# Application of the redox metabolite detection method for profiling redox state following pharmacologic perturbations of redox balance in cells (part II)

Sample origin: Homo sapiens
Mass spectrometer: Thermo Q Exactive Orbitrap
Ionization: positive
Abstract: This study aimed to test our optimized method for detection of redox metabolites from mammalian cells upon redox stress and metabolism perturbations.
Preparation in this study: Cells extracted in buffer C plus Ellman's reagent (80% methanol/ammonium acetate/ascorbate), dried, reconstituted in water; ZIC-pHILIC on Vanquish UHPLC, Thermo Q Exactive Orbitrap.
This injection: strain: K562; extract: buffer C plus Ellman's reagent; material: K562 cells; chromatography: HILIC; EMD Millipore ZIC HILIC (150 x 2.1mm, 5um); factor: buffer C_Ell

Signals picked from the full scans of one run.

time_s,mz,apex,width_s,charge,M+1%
297,200.176,1.8e5,17,-,-
297,746.568,1.2e5,41,-,-
297,195.101,1.1e5,21,-,-
297,272.160,1.1e5,26,-,-
297,193.133,7.3e4,9,-,-
300,156.065,5.0e5,17,-,-
300,139.098,2.8e5,17,-,-
300,182.048,2.3e5,38,-,-
300,218.102,1.9e5,21,-,-
300,784.583,1.2e5,40,-,-
300,143.154,1.1e5,36,-,-
300,350.002,6.1e4,11,-,-
302,144.065,6.5e5,17,-,-
302,168.011,3.1e5,45,-,-
302,491.982,2.8e5,26,-,-
302,240.142,2.3e5,41,-,-
302,706.537,2.2e5,47,-,-
302,90.546,2.2e5,59,-,-
302,148.060,2.1e5,32,-,-
302,747.607,2.0e5,68,-,-
302,313.175,1.7e5,68,-,-
302,161.038,1.6e5,28,-,-
302,450.932,1.4e5,30,-,-
302,263.160,1.1e5,21,-,-
302,219.134,8.7e4,13,-,-
302,198.043,8.6e4,9,-,-
302,147.092,8.5e4,19,-,-
302,394.352,6.8e4,21,-,-
302,538.163,6.5e4,11,-,-
302,815.633,6.3e4,15,-,-
302,256.175,5.9e4,11,-,-
302,174.128,5.7e4,13,-,-
304,201.087,3.4e5,30,-,-
304,90.548,2.8e5,32,-,-
304,125.090,2.7e5,90,-,-
304,440.267,1.9e5,32,-,-
304,418.937,1.9e5,15,-,-
304,114.055,1.7e5,38,-,-
304,496.938,1.2e5,21,-,-
304,330.008,1.0e5,45,-,-
304,335.015,9.4e4,21,-,-
304,90.659,9.3e4,11,-,-
304,227.175,8.6e4,28,-,-
304,144.138,7.3e4,19,-,-
304,74.060,7.3e4,26,-,-
304,721.592,6.8e4,9,-,-
304,344.227,6.0e4,13,-,-
304,282.221,5.1e4,9,-,-
306,301.048,3.5e5,32,-,-
306,440.184,2.5e5,21,-,-
306,122.096,2.0e5,60,-,-
306,448.363,2.0e5,51,-,-
306,382.033,1.9e5,23,-,-
306,418.990,1.3e5,9,-,-
306,576.409,1.3e5,60,-,-
306,290.134,1.2e5,21,-,-
306,198.128,1.1e5,41,-,-
306,426.169,1.1e5,21,-,-
306,437.935,8.7e4,13,-,-
306,460.269,8.2e4,13,-,-
306,374.062,8.2e4,15,-,-
306,335.192,8.1e4,13,-,-
306,312.227,7.8e4,13,-,-
306,172.152,7.2e4,11,-,-
306,154.086,6.8e4,13,-,-
306,120.056,6.3e4,13,-,-
308,242.113,1.6e5,28,-,-
308,185.165,1.0e5,30,-,-
308,183.068,8.6e4,11,-,-
308,141.139,8.4e4,15,-,-
308,526.431,8.3e4,15,-,-
308,172.060,7.7e4,26,-,-
308,474.378,5.7e4,11,-,-
308,212.212,5.2e4,9,-,-
310,178.086,5.2e5,17,-,-
310,444.032,1.6e5,21,-,-
310,188.092,1.5e5,30,-,-
310,217.154,1.1e5,15,-,-
310,127.123,8.2e4,13,-,-
310,560.470,8.1e4,28,-,-
310,250.128,8.1e4,17,-,-
310,209.153,6.9e4,17,-,-
310,168.065,6.0e4,17,-,-
310,211.071,5.7e4,9,-,-
310,121.040,5.0e4,13,-,-
312,262.164,7.1e5,23,-,-
312,427.073,3.4e5,23,-,-
312,123.055,2.4e5,53,-,-
312,330.059,2.0e5,21,-,-
312,285.200,1.2e5,30,-,-
312,294.054,8.7e4,15,-,-
312,325.143,8.0e4,23,-,-
312,145.170,6.6e4,11,-,-
312,784.957,6.5e4,11,-,-
314,137.046,1.5e5,11,-,-
314,123.092,1.3e5,38,-,-
314,164.044,1.2e5,13,-,-
314,474.009,8.3e4,21,-,-
314,212.164,6.6e4,9,-,-
314,111.092,6.2e4,21,-,-
317,148.097,3.9e5,15,-,-
317,298.114,2.3e5,15,-,-
317,217.097,1.2e5,15,-,-
317,139.050,1.2e5,56,-,-
317,509.217,1.1e5,19,-,-
317,469.436,1.1e5,15,-,-
317,166.072,1.1e5,15,-,-
317,163.075,9.1e4,38,-,-
317,344.227,7.4e4,13,-,-
317,350.326,6.2e4,15,-,-
319,132.096,9.6e5,9,-,-
319,630.048,9.3e5,32,-,-
319,86.098,7.2e5,11,-,-
319,746.604,4.2e5,73,-,-
319,271.038,4.1e5,26,-,-
319,126.066,3.5e5,17,-,-
319,313.143,2.6e5,123,-,-
319,852.887,2.6e5,26,1,55
319,186.076,2.5e5,28,-,-
319,386.989,2.4e5,28,-,-
319,146.060,2.2e5,17,-,-
319,132.093,2.0e5,19,-,-
319,191.164,1.7e5,47,-,-
319,231.074,1.7e5,17,-,-
319,83.060,1.7e5,51,-,-
319,560.045,1.4e5,19,-,-
319,87.093,1.4e5,9,-,-
319,120.065,1.4e5,34,-,-
319,138.122,1.2e5,13,-,-
319,159.117,1.1e5,58,-,-
319,159.149,1.1e5,51,-,-
319,273.157,1.1e5,9,-,-
319,172.169,8.7e4,23,-,-
319,236.149,8.2e4,19,-,-
319,369.213,7.4e4,11,-,-
319,151.112,7.2e4,17,-,-
319,178.107,6.6e4,15,-,-
319,283.175,5.1e4,11,-,-
321,370.233,1.1e6,17,-,-
321,202.180,7.4e5,244,-,-
321,203.103,7.2e5,26,-,-
321,245.149,5.6e5,17,-,-
321,111.055,4.4e5,15,-,-
321,258.108,4.0e5,15,-,-
321,136.076,3.5e5,15,-,-
321,733.556,3.1e5,77,-,-
321,425.300,2.9e5,19,-,-
321,228.195,2.9e5,144,-,-
321,187.126,2.3e5,175,-,-
321,243.170,2.0e5,17,-,-
321,166.053,2.0e5,17,-,-
321,146.980,1.9e5,97,-,-
321,718.572,1.5e5,62,-,-
321,208.169,1.5e5,58,-,-
321,532.384,1.5e5,62,-,-
321,191.111,1.3e5,9,-,-
321,252.997,1.2e5,58,-,-
321,252.102,1.2e5,13,-,-
321,163.086,1.2e5,13,-,-
321,120.044,1.2e5,17,-,-
321,512.206,1.1e5,13,-,-
321,142.086,1.1e5,30,-,-
321,214.099,9.6e4,17,-,-
321,265.179,9.5e4,21,-,-
321,132.310,9.0e4,11,-,-
321,534.400,8.9e4,11,-,-
321,198.112,8.3e4,15,-,-
321,219.195,8.2e4,21,-,-
321,428.077,8.1e4,9,-,-
321,140.070,7.7e4,21,-,-
321,477.151,7.6e4,28,-,-
321,174.055,7.4e4,15,-,-
321,214.127,6.7e4,17,-,-
321,601.334,6.6e4,13,-,-
321,684.201,6.0e4,9,-,-
323,132.107,9.6e5,13,-,-
323,92.110,6.4e5,15,-,-
323,133.099,6.0e5,15,-,-
323,221.092,5.9e5,15,-,-
323,187.108,3.7e5,23,-,-
323,138.102,3.6e5,70,-,-
323,129.066,3.4e5,15,-,-
323,782.960,3.3e5,26,1,46
323,132.061,3.3e5,13,-,-
323,227.139,3.2e5,62,-,-
323,789.618,3.0e5,68,-,-
323,631.051,2.2e5,45,-,-
323,210.196,2.1e5,94,-,-
323,554.335,1.8e5,11,-,-
323,138.116,1.6e5,17,-,-
323,839.913,1.4e5,28,-,-
323,86.075,1.4e5,11,-,-
323,208.064,1.3e5,26,-,-
323,358.197,1.1e5,17,-,-
323,86.118,1.0e5,13,-,-
323,517.421,1.0e5,13,-,-
323,174.112,9.9e4,23,-,-
323,815.633,9.0e4,13,-,-
323,745.592,8.5e4,13,-,-
323,444.331,8.0e4,43,-,-
323,333.334,7.9e4,19,-,-
325,804.942,5.3e5,30,1,24
325,170.096,4.9e5,162,-,-
325,132.095,3.7e5,17,-,-
325,217.118,2.8e5,70,-,-
325,239.148,2.5e5,190,-,-
325,279.158,2.1e5,94,-,-
325,157.133,1.6e5,60,-,-
325,235.169,1.1e5,41,-,-
325,444.270,1.1e5,17,-,-
325,514.312,1.1e5,17,-,-
325,537.166,1.1e5,51,-,-
325,294.054,1.1e5,28,-,-
325,158.096,1.1e5,41,-,-
325,332.145,9.4e4,28,-,-
325,203.183,9.0e4,36,-,-
325,169.133,8.8e4,19,-,-
325,145.105,8.3e4,11,-,-
325,244.118,7.6e4,9,-,-
325,242.158,7.1e4,9,-,-
325,567.083,6.4e4,13,-,-
325,98.984,6.1e4,21,-,-
325,97.991,5.8e4,9,-,-
327,228.232,2.1e5,231,-,-
327,632.045,1.6e5,34,-,-
327,320.133,1.6e5,15,-,-
327,195.101,1.1e5,30,-,-
327,235.080,1.1e5,28,-,-
327,172.060,1.1e5,19,-,-
327,854.885,9.3e4,28,-,-
327,242.077,8.4e4,11,-,-
327,260.124,8.3e4,9,-,-
327,496.938,6.5e4,11,-,-
329,121.072,2.4e5,11,-,-
329,339.344,1.5e5,64,-,-
329,201.123,1.4e5,64,-,-
329,772.969,1.0e5,21,-,-
329,110.035,6.7e4,15,-,-
329,128.071,5.8e4,19,-,-
332,155.081,5.2e5,17,-,-
332,85.028,3.5e5,9,-,-
332,428.275,1.8e5,88,-,-
332,333.334,7.6e4,13,-,-
334,204.115,1.0e6,13,1,16
334,173.092,8.5e5,13,-,-
334,284.196,8.3e5,56,1,17
334,339.263,7.2e5,26,1,21
334,266.088,4.2e5,17,-,-
334,202.119,4.2e5,24,-,-
334,76.076,3.6e5,13,-,-
334,431.384,2.1e5,21,-,-
334,113.107,2.0e5,88,-,-
334,204.199,1.9e5,13,-,-
334,100.112,1.5e5,24,-,-
334,374.062,1.3e5,26,-,-
334,383.399,1.3e5,11,-,-
334,358.233,1.1e5,54,-,-
334,125.071,1.1e5,21,-,-
334,227.086,1.1e5,15,-,-
334,372.065,1.0e5,21,-,-
334,560.470,1.0e5,15,-,-
334,438.378,9.5e4,53,-,-
334,488.357,9.3e4,60,-,-
334,116.107,8.4e4,9,-,-
334,358.294,8.1e4,24,-,-
334,191.111,7.6e4,13,-,-
334,250.188,5.8e4,11,-,-
336,216.098,1.6e5,15,-,-
336,227.175,1.1e5,26,-,-
336,436.341,9.8e4,9,-,-
336,399.250,9.3e4,11,-,-
336,474.378,7.5e4,15,-,-
338,130.086,5.8e5,6,-,-
338,85.028,4.0e5,9,-,-
338,408.970,3.2e5,32,-,-
338,177.113,9.9e4,53,-,-
338,440.267,9.3e4,17,-,-
338,312.111,9.3e4,9,-,-
338,350.326,6.6e4,13,-,-
338,242.158,6.6e4,11,-,-
338,684.201,6.5e4,11,-,-
338,151.112,5.9e4,9,-,-
340,116.070,7.8e5,17,-,-
340,300.120,4.7e5,13,-,-
340,284.098,4.4e5,21,-,-
340,84.044,2.4e5,21,-,-
340,177.058,1.8e5,21,-,-
342,145.049,7.2e5,21,-,-
342,228.097,4.9e5,32,-,-
342,144.982,4.3e5,92,-,-
342,269.124,1.8e5,39,-,-
342,813.681,1.3e5,15,-,-
342,179.106,1.2e5,62,-,-
342,782.566,1.2e5,82,-,-
342,102.091,1.2e5,19,-,-
342,710.198,1.1e5,15,-,-
342,325.143,1.1e5,13,-,-
342,74.098,1.0e5,11,-,-
342,168.090,1.0e5,15,-,-
342,253.129,9.2e4,17,-,-
342,98.984,8.1e4,13,-,-
344,112.050,8.4e5,15,-,-
344,194.084,5.9e5,47,-,-
344,425.300,3.4e5,21,-,-
344,160.097,3.2e5,15,-,-
344,858.895,2.9e5,43,1,39
344,554.334,1.2e5,11,-,-
344,328.011,1.1e5,132,-,-
344,84.081,9.5e4,11,-,-
344,509.217,9.1e4,9,-,-
344,131.053,8.6e4,13,-,-
344,806.939,8.2e4,15,-,-
344,721.590,6.2e4,11,-,-
347,132.106,8.0e5,15,-,-
347,199.180,5.0e5,226,-,-
347,119.084,2.9e5,9,-,-
347,184.058,1.9e5,15,-,-
347,391.284,1.7e5,66,-,-
347,205.086,1.5e5,9,-,-
347,106.086,1.5e5,13,-,-
347,86.075,1.4e5,13,-,-
347,630.953,1.1e5,39,-,-
347,808.581,1.1e5,60,-,-
347,350.181,1.1e5,11,-,-
347,236.124,9.8e4,17,-,-
347,74.060,9.0e4,19,-,-
347,400.243,8.1e4,9,-,-
349,440.943,9.4e5,39,1,22
349,92.110,7.7e5,15,-,-
349,133.099,5.5e5,15,-,-
349,86.099,4.1e5,13,-,-
349,137.046,2.7e5,15,-,-
349,87.093,2.1e5,13,-,-
349,321.201,1.9e5,9,-,-
349,237.196,1.8e5,62,-,-
349,244.190,1.7e5,94,-,-
349,371.236,1.5e5,19,-,-
349,342.169,1.5e5,15,-,-
349,594.018,1.4e5,17,-,-
349,86.117,1.2e5,11,-,-
349,416.260,1.1e5,11,-,-
349,193.154,9.8e4,13,-,-
349,209.153,7.1e4,24,-,-
349,213.093,6.7e4,15,-,-
351,118.052,5.1e5,17,-,-
351,176.066,4.4e5,17,-,-
351,118.079,4.0e5,9,-,-
351,734.567,2.7e5,71,-,-
351,263.076,2.2e5,15,-,-
351,759.570,2.2e5,19,-,-
351,132.110,1.9e5,13,-,-
351,514.312,1.6e5,11,-,-
351,366.186,1.5e5,9,-,-
351,176.092,1.3e5,47,-,-
351,252.101,1.3e5,15,-,-
351,128.065,1.3e5,9,-,-
351,312.110,1.3e5,19,-,-
351,432.237,1.3e5,15,-,-
351,86.101,1.2e5,9,-,-
351,172.152,1.1e5,41,-,-
351,118.059,1.1e5,9,-,-
351,132.118,1.1e5,11,-,-
351,118.075,9.5e4,9,-,-
351,257.074,9.0e4,15,-,-
351,84.509,8.1e4,26,-,-
351,118.069,7.9e4,11,-,-
353,132.107,6.3e5,9,-,-
353,193.095,2.2e5,41,-,-
353,131.162,2.0e5,60,-,-
353,266.088,1.5e5,11,-,-
353,204.087,1.3e5,15,-,-
353,444.270,6.7e4,9,-,-
355,257.147,1.6e5,13,-,-
355,537.165,1.0e5,78,-,-
355,735.570,8.8e4,30,-,-
355,125.071,8.4e4,32,-,-
355,83.060,7.6e4,11,-,-
355,214.099,7.6e4,9,-,-
355,215.139,7.3e4,22,-,-
357,331.001,3.0e5,250,-,-
357,288.191,2.4e5,24,-,-
357,176.139,2.3e5,24,-,-
357,431.384,2.2e5,32,-,-
357,652.030,1.8e5,32,-,-
357,126.066,1.4e5,9,-,-
357,258.108,1.3e5,17,-,-
357,294.054,1.1e5,28,-,-
357,172.169,8.8e4,13,-,-
359,174.124,8.1e5,15,1,8
359,560.470,1.3e5,28,-,-
359,285.200,1.2e5,28,-,-
359,158.096,1.1e5,28,-,-
359,526.430,7.8e4,13,-,-
359,332.145,6.8e4,9,-,-
359,477.151,6.4e4,15,-,-
362,374.062,1.3e5,24,-,-
362,436.341,1.0e5,26,-,-
362,244.129,9.8e4,24,-,-
362,488.358,7.8e4,22,-,-
362,718.571,7.2e4,11,-,-
